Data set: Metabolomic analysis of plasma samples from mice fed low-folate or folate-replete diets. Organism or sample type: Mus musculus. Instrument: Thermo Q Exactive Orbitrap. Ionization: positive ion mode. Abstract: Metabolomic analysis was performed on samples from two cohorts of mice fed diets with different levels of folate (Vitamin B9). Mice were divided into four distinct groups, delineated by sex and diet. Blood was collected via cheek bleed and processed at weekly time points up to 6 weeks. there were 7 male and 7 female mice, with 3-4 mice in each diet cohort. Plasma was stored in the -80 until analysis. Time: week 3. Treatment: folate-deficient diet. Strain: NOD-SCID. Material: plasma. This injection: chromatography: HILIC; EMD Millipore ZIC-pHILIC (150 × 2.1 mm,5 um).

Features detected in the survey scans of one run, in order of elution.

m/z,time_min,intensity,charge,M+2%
205.118,10.22,1.5e5,-,-
271.104,10.22,1.5e5,-,-
369.351,10.22,9.3e4,-,-
139.050,10.24,1.8e5,-,-
260.070,10.24,1.5e5,-,-
171.138,10.24,1.4e5,-,-
163.133,10.24,1.4e5,-,-
125.107,10.24,1.0e5,-,-
237.911,10.26,1.1e5,-,-
106.111,10.28,1.6e5,-,-
82.014,10.28,9.9e4,-,-
90.091,10.30,8.0e5,-,-
314.075,10.30,6.8e5,-,-
104.135,10.30,3.9e5,-,-
320.083,10.30,3.2e5,-,-
445.165,10.30,1.8e5,-,-
259.092,10.30,1.7e5,-,-
156.138,10.30,1.0e5,-,-
263.160,10.32,3.8e5,-,-
105.104,10.32,3.0e5,-,-
277.116,10.32,2.1e5,-,-
487.207,10.32,1.4e5,-,-
251.054,10.32,1.3e5,-,-
219.174,10.32,1.0e5,-,-
192.033,10.34,7.1e5,-,-
216.014,10.34,4.2e5,-,-
182.085,10.34,3.5e5,-,-
234.025,10.34,2.4e5,-,-
400.244,10.34,2.3e5,-,-
233.150,10.34,2.2e5,-,-
237.996,10.34,2.1e5,-,-
290.020,10.34,1.9e5,-,-
382.876,10.34,1.2e5,-,-
74.068,10.34,1.1e5,-,-
312.002,10.34,1.0e5,-,-
178.123,10.34,1.0e5,-,-
342.064,10.34,1.0e5,-,-
188.055,10.36,4.7e5,-,-
146.027,10.36,4.0e5,-,-
227.064,10.36,2.9e5,-,-
217.155,10.36,2.1e5,-,-
288.119,10.36,2.0e5,-,-
150.027,10.36,2.0e5,-,-
136.048,10.36,2.0e5,-,-
142.050,10.36,1.9e5,-,-
527.159,10.36,1.2e5,-,-
157.074,10.36,1.2e5,-,-
208.191,10.36,1.2e5,-,-
166.086,10.36,1.0e5,-,-
304.899,10.36,9.7e4,-,-
136.076,10.36,8.8e4,-,-
327.127,10.38,6.1e5,-,-
968.695,10.38,2.4e5,-,-
212.014,10.38,2.2e5,-,-
277.029,10.38,1.3e5,-,-
150.121,10.38,1.2e5,-,-
158.081,10.38,1.1e5,-,-
172.153,10.38,1.0e5,-,-
190.107,10.38,9.1e4,-,-
803.349,10.40,1.8e5,-,-
114.066,10.40,1.3e5,-,-
245.113,10.42,7.9e5,-,-
189.113,10.42,3.1e5,-,-
104.104,10.42,2.4e5,-,-
279.155,10.42,2.2e5,-,-
109.101,10.42,2.1e5,-,-
875.231,10.42,1.9e5,-,-
396.916,10.42,1.8e5,-,-
162.998,10.42,1.7e5,-,-
157.097,10.42,1.5e5,-,-
123.964,10.42,1.5e5,-,-
384.220,10.42,1.1e5,-,-
400.887,10.42,1.0e5,-,-
199.169,10.42,9.2e4,-,-
176.067,10.44,1.0e6,-,-
233.915,10.44,5.2e5,-,-
332.156,10.44,3.8e5,-,-
123.040,10.44,3.7e5,-,-
683.269,10.44,2.2e5,-,-
298.052,10.44,2.1e5,-,-
875.332,10.44,1.9e5,-,-
212.175,10.44,1.8e5,-,-
184.980,10.44,1.7e5,-,-
203.053,10.46,1.7e5,-,-
241.155,10.46,1.6e5,-,-
142.086,10.46,1.6e5,-,-
164.067,10.46,1.2e5,-,-
246.145,10.46,1.1e5,-,-
208.155,10.46,1.0e5,-,-
235.913,10.48,4.4e5,-,-
873.527,10.48,3.5e5,-,-
193.095,10.48,1.6e5,-,-
241.118,10.48,1.3e5,-,-
144.928,10.48,1.3e5,-,-
97.991,10.48,1.1e5,-,-
119.090,10.48,9.9e4,-,-
228.196,10.50,3.9e5,-,-
323.181,10.50,3.7e5,-,-
618.181,10.50,1.1e5,-,-
128.954,10.52,3.7e5,-,-
